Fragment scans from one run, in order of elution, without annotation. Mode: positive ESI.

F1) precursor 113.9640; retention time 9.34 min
Major (>25%): [97.011 98.007 100.957 105.014 107.013 113.964]
Moderate (5-25%): [100.028 106.967 107.942 111.967]

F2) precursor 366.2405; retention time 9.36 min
Major (>25%): [105.069 133.064 135.082]
Moderate (5-25%): [105.037 113.961 134.068 136.082 151.071 167.049 201.860]

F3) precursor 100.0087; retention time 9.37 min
Major (>25%): [97.954]

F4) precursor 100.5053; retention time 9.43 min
Major (>25%): [94.941 97.929 98.939 98.985]

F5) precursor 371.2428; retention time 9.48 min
Major (>25%): [158.094 371.244]
Moderate (5-25%): [113.963 159.102 201.871 207.002 218.867 281.060 285.027 341.200]

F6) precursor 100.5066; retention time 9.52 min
Major (>25%): [94.943 95.960 98.058 98.960]

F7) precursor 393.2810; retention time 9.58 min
Major (>25%): [376.259 377.261]
Moderate (5-25%): [115.959 149.022 209.141 220.862 292.203 293.191 302.189 377.300]

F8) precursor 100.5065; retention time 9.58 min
Major (>25%): [95.949 95.980 96.008 98.984]

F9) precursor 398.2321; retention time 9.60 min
Major (>25%): [98.064 190.872 201.861 220.861 230.114 241.087 260.958 286.046 295.111 336.308]

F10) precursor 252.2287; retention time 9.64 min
Major (>25%): [115.960]
Moderate (5-25%): [95.084 98.944 113.960 113.975 116.962 117.960 133.968 147.078 178.991]

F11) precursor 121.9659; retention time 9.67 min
Major (>25%): [99.947 109.942]
Moderate (5-25%): [100.943 103.053 104.961 110.943 113.961 116.978 117.957 120.061]

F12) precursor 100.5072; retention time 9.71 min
Major (>25%): [97.932 98.961 98.978]

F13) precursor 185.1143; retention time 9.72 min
Major (>25%): [97.969]
Moderate (5-25%): [98.969 100.931 113.964 116.971 118.941 118.967 126.968 128.939 131.973]

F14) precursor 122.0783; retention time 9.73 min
Major (>25%): [99.948 109.943]
Moderate (5-25%): [97.951 100.946 107.944 110.947 116.974 117.962]

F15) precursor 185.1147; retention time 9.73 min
Major (>25%): [97.968 116.972]
Moderate (5-25%): [99.967 100.932 113.963 115.980 118.944 118.965 126.967]
Minor (<5%): [132.954]

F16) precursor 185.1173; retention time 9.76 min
Major (>25%): [97.968 113.963]
Moderate (5-25%): [98.967 99.968 100.934 115.976 116.972 118.941 126.966 128.937]

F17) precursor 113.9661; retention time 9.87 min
Major (>25%): [100.944 100.955 103.943 103.964 104.948 104.965 105.971 109.941]
Moderate (5-25%): [102.945]

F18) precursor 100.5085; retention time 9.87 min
Major (>25%): [95.953 96.956 97.930 98.960]

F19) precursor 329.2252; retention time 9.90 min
Major (>25%): [172.859 190.870 200.868 208.883]
Moderate (5-25%): [171.865 188.879 189.877 202.874 218.870 226.886]

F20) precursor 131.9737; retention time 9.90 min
Major (>25%): [97.008 98.005 113.963 115.964]
Moderate (5-25%): [95.011 96.007 105.015 117.962 124.963 126.962]

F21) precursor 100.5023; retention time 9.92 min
Major (>25%): [98.964 98.989]

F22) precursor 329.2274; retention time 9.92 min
Major (>25%): [190.872]
Moderate (5-25%): [171.866 172.861 189.874 200.865 202.868 207.881 208.879 225.896 264.878]

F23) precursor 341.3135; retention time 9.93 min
Major (>25%): [341.318]
Moderate (5-25%): [125.112 131.086 131.928 133.929 139.005 154.017 208.995 240.838 283.038]

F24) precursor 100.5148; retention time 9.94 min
Major (>25%): [95.958 96.013 97.938 98.943 98.987]

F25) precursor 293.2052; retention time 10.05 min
Major (>25%): [115.960 133.967]
Moderate (5-25%): [97.970 113.964 115.984 116.960 117.961 141.001 147.990 149.023]

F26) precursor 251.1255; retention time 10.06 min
Major (>25%): [113.965 115.958]
Moderate (5-25%): [95.089 105.074 108.082 110.070 133.971 134.974 159.965 162.918]

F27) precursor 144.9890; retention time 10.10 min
Major (>25%): [121.966 123.965 131.966]
Moderate (5-25%): [103.953 106.065 113.963 118.068 125.972 133.958 135.983]

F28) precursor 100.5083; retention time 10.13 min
Major (>25%): [95.951 98.967]

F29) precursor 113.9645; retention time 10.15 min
Major (>25%): [96.005 98.007 100.959 105.015 109.943]
Moderate (5-25%): [104.953 105.935 107.941]

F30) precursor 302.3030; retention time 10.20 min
Major (>25%): [106.086 284.290 302.299]
Moderate (5-25%): [102.090 107.087 163.880 173.868 173.973 189.873 277.822]

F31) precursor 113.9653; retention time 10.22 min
Major (>25%): [95.031 99.945 100.944 100.955 103.945 105.942 107.940 109.013 113.964]
Moderate (5-25%): [109.964]

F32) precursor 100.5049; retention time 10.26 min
Major (>25%): [95.955 97.931 98.962]

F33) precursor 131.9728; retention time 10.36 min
Major (>25%): [113.963 115.964 116.971 122.963 124.963 126.965 128.962]
Moderate (5-25%): [98.961 118.965 123.959]

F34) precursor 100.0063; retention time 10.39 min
Major (>25%): [99.948]
Minor (<5%): [98.938 98.961 100.076]

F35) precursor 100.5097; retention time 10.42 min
Major (>25%): [95.953 96.006 97.932 98.963 98.986]

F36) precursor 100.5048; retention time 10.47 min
Major (>25%): [96.011 98.959]

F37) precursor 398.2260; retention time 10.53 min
Major (>25%): [120.080 138.091 149.024 286.108 398.228]
Moderate (5-25%): [136.074 220.861 238.874 256.888 287.113]

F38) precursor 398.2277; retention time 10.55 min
Major (>25%): [120.081 138.090 149.022 286.105 287.109 398.231]
Moderate (5-25%): [137.081 150.027 256.881 268.100]

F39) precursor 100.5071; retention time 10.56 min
Major (>25%): [96.011 97.932 97.950 98.958 98.991]

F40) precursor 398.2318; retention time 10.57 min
Major (>25%): [120.081 138.091 149.027 286.105 398.236]
Moderate (5-25%): [121.025 136.069 256.880 268.109 287.103]

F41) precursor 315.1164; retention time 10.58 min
Major (>25%): [105.033 149.058]
Moderate (5-25%): [97.102 106.036 109.103 113.962 150.060 190.845 207.030 225.042]

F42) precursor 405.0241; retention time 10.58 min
Major (>25%): [105.034 113.962 149.059]
Moderate (5-25%): [115.966 131.973 150.062 181.028 195.013 307.848 340.802]

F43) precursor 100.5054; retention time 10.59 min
Major (>25%): [94.945 96.006 98.959]

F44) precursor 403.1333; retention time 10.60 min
Major (>25%): [105.034 113.963 149.059]
Moderate (5-25%): [112.969 115.963 131.973 235.109 239.120 259.135 291.174]

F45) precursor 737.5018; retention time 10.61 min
Major (>25%): [737.501]
Moderate (5-25%): [115.957 336.817 389.198 391.224 485.846 552.732 557.750 709.570]
Minor (<5%): [207.028]

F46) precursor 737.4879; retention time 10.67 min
Major (>25%): [241.900 246.858 326.914 355.052 433.338 513.781 528.434 583.675 680.488 698.863]

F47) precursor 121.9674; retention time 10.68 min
Major (>25%): [99.949 109.944]
Moderate (5-25%): [98.952 100.944 100.964 103.052 104.986 107.950]
Minor (<5%): [106.061]

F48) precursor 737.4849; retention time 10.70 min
Major (>25%): [115.957 341.028 359.035 415.034 416.877 459.302 499.304 504.307 532.650 546.810]

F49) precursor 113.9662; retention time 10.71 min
Major (>25%): [98.005 99.956 100.957 102.948 103.950 105.948 107.946 111.939 112.021 113.964]

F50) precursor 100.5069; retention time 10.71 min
Major (>25%): [94.947 95.951 97.930 98.946]
Moderate (5-25%): [98.963]

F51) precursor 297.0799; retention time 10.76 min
Major (>25%): [225.041 226.038 248.990 265.018 266.017 266.998 281.049 283.029 284.030]
Moderate (5-25%): [267.998]

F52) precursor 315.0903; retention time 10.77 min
Major (>25%): [207.033 225.041 226.043]
Moderate (5-25%): [208.031 209.019 223.062 227.043 265.018 283.032 299.059]

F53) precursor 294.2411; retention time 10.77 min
Major (>25%): [115.961 191.000 207.029 225.041 248.989 265.021 267.001 281.051 283.031]
Moderate (5-25%): [165.018]

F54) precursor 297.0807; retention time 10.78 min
Major (>25%): [207.030 225.042 248.989 265.022 266.012 267.000 267.998 281.059 283.027]
Moderate (5-25%): [284.028]

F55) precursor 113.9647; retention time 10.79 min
Major (>25%): [98.956 99.966 100.939 100.956 101.959 103.943 104.948 107.939 111.021]
Moderate (5-25%): [99.001]

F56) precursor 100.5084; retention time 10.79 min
Major (>25%): [95.956 97.004]

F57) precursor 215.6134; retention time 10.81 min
Major (>25%): [131.929 133.926 149.942]
Moderate (5-25%): [94.897 97.968 108.915 116.929 118.905 132.928 151.941]

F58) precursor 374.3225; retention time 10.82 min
Major (>25%): [255.229]
Moderate (5-25%): [114.963 190.869 201.857 218.866 236.878 256.231 266.879 266.994 307.865]

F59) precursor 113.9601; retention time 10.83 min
Major (>25%): [94.940 95.047 98.961 100.957 103.942 105.939 109.944 111.938]
Moderate (5-25%): [99.949]

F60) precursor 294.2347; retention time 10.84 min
Major (>25%): [115.959 133.969 265.029]
Moderate (5-25%): [95.084 117.961 151.113 165.018 225.040 248.994 281.052]

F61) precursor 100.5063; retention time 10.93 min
Major (>25%): [95.954 98.964 98.987]

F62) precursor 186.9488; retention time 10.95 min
Major (>25%): [116.972 118.942 118.967 126.965 128.962]
Moderate (5-25%): [97.969 100.930 113.961 127.975 129.971]

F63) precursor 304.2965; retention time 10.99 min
Major (>25%): [173.869 190.870 212.237 213.236]
Moderate (5-25%): [133.923 163.886 189.884 234.933 276.963 302.317]

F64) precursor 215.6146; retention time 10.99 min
Major (>25%): [131.930 133.927 149.941]
Moderate (5-25%): [96.937 102.945 108.912 116.971 118.909 135.925 151.936]

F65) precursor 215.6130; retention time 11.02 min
Major (>25%): [113.962 131.930 133.927 149.941]
Moderate (5-25%): [101.059 132.931 135.925 146.014 151.931 151.955]

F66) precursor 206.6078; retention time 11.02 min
Major (>25%): [97.964 113.962]
Moderate (5-25%): [115.062 129.001 140.998 155.016 160.994 165.006 169.026 197.025]

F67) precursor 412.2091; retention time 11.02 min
Major (>25%): [335.165 351.163 353.180 354.177 369.181 371.188 372.189]
Moderate (5-25%): [245.048 352.182 389.200]

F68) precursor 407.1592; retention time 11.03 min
Major (>25%): [351.162 353.181 369.159 369.197 371.189 372.200]
Moderate (5-25%): [165.033 323.179 333.151 335.166]

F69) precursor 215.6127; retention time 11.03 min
Major (>25%): [131.929 133.927 135.925 149.939]
Moderate (5-25%): [95.083 113.962 117.956 141.005 151.937 153.933]

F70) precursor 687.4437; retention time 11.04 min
Major (>25%): [353.181 353.201 371.192 389.196]
Moderate (5-25%): [326.185 352.226 370.200 372.178 385.198 390.210]

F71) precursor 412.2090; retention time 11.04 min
Major (>25%): [351.157 353.178 371.190]
Moderate (5-25%): [158.001 182.039 245.043 335.162 354.189 369.165 372.191]

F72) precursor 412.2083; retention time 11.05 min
Major (>25%): [119.085 335.168 351.169 353.178 354.183 371.188 372.194]
Moderate (5-25%): [182.044 227.043 370.187]

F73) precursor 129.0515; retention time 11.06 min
Major (>25%): [113.962 115.963 116.972 124.964 126.968]
Moderate (5-25%): [97.008 98.960 99.951 106.011 122.964]

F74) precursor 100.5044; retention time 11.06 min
Major (>25%): [94.988 95.957 97.935]

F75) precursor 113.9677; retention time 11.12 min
Major (>25%): [97.967 98.012 98.941 99.007 100.955 103.946 107.011 109.940 110.951]
Moderate (5-25%): [99.950]

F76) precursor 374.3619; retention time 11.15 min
Major (>25%): [132.102 150.111 330.334 374.363]
Moderate (5-25%): [106.086 114.088 133.971 218.860 267.002 298.325]

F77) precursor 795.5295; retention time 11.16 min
Major (>25%): [117.091 133.971 150.992 192.950 294.112 436.134 461.949 467.002 538.236 568.787]

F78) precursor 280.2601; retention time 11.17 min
Major (>25%): [95.086 97.100 100.075 105.068 109.101 119.085 135.114]
Moderate (5-25%): [121.101 123.118 149.023]

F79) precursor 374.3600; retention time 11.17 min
Major (>25%): [132.100 150.112 374.361]
Moderate (5-25%): [106.087 133.103 135.118 218.862 219.888 283.281 330.334]

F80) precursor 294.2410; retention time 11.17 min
Major (>25%): [115.959]
Moderate (5-25%): [105.072 117.067 117.959 123.118 133.970 149.021 165.014 173.958 219.171]

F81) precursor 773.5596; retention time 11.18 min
Major (>25%): [115.960 117.091 133.970]
Moderate (5-25%): [113.966 116.960 117.125 147.987 175.132 493.899 611.829]

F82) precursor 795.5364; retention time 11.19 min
Major (>25%): [795.543]
Moderate (5-25%): [97.101 152.068 384.036 534.498 546.875 607.890 622.208 690.315 755.966]

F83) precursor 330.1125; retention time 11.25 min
Major (>25%): [172.863 190.871 200.867 202.868 208.883]
Moderate (5-25%): [156.872 201.860 218.874 226.888 228.878]

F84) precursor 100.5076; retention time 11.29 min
Major (>25%): [95.953 96.010 97.925]

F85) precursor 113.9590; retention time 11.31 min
Major (>25%): [94.941 97.958 98.003 99.948 100.939 104.953 105.949 106.930 109.942 111.945]

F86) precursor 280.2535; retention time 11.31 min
Major (>25%): [95.086 149.023]
Moderate (5-25%): [96.088 97.970 105.068 107.087 109.101 120.083 121.030 150.027]

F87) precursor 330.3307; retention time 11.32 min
Major (>25%): [106.087 172.862 190.873 200.865 208.878 218.866 312.319]
Moderate (5-25%): [171.864 202.876 226.894]

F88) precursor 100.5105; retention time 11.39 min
Major (>25%): [95.951 96.008 98.962 98.987]

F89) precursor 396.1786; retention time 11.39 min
Major (>25%): [296.297]
Moderate (5-25%): [132.066 172.001 172.027 219.872 220.864 256.882 328.149 350.179 368.186]

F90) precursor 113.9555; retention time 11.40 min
Major (>25%): [100.955 101.947 103.945 105.943 107.939]
Moderate (5-25%): [102.948 104.946 111.935]

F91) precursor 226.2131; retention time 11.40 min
Major (>25%): [97.968 116.972]
Moderate (5-25%): [95.087 100.929 113.967 118.940 118.967 126.967 127.974 128.961]

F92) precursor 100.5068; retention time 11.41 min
Major (>25%): [98.959 98.984]
Moderate (5-25%): [97.951]

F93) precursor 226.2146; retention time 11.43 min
Major (>25%): [97.969 113.962 116.970 117.977 126.968]
Moderate (5-25%): [95.086 99.969 118.941 118.965 127.977]

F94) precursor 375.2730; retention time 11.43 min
Major (>25%): [190.136 252.265 280.264 281.269]
Moderate (5-25%): [95.086 97.102 109.098 149.023 192.143 288.243]

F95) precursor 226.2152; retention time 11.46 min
Major (>25%): [97.969 113.964 116.971 117.980 118.967 126.967]
Moderate (5-25%): [101.949 118.943 128.936 166.976]

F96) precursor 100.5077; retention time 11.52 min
Major (>25%): [95.954 98.960 98.981]

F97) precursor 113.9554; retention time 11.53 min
Major (>25%): [100.940 100.956 103.941 105.942 109.939 111.936]
Moderate (5-25%): [96.940 98.003 99.943]

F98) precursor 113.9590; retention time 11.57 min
Major (>25%): [94.943 100.955 102.951 103.943 109.010]
Moderate (5-25%): [100.937 109.936]

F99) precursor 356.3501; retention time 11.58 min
Major (>25%): [106.083 338.334 356.353]
Moderate (5-25%): [107.085 109.109 126.968 131.926 258.138 266.999 339.350]

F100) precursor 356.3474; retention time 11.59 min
Major (>25%): [338.339 356.352]
Moderate (5-25%): [106.083 131.928 141.959 163.881 186.894 191.032 320.096 340.348]

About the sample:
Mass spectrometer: compact
Preparation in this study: Cultures grown on Cheese Curd Agar, extracted with acetonitrile, analysed by LC-MS/MS on a Bruker compact instrument.
Run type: medium control
Method: LC-MS/MS, Bruker compact
Medium: Cheese Curd Agar
Extract: acetonitrile
Project: 20200304 WT laeA P.solitum extracts
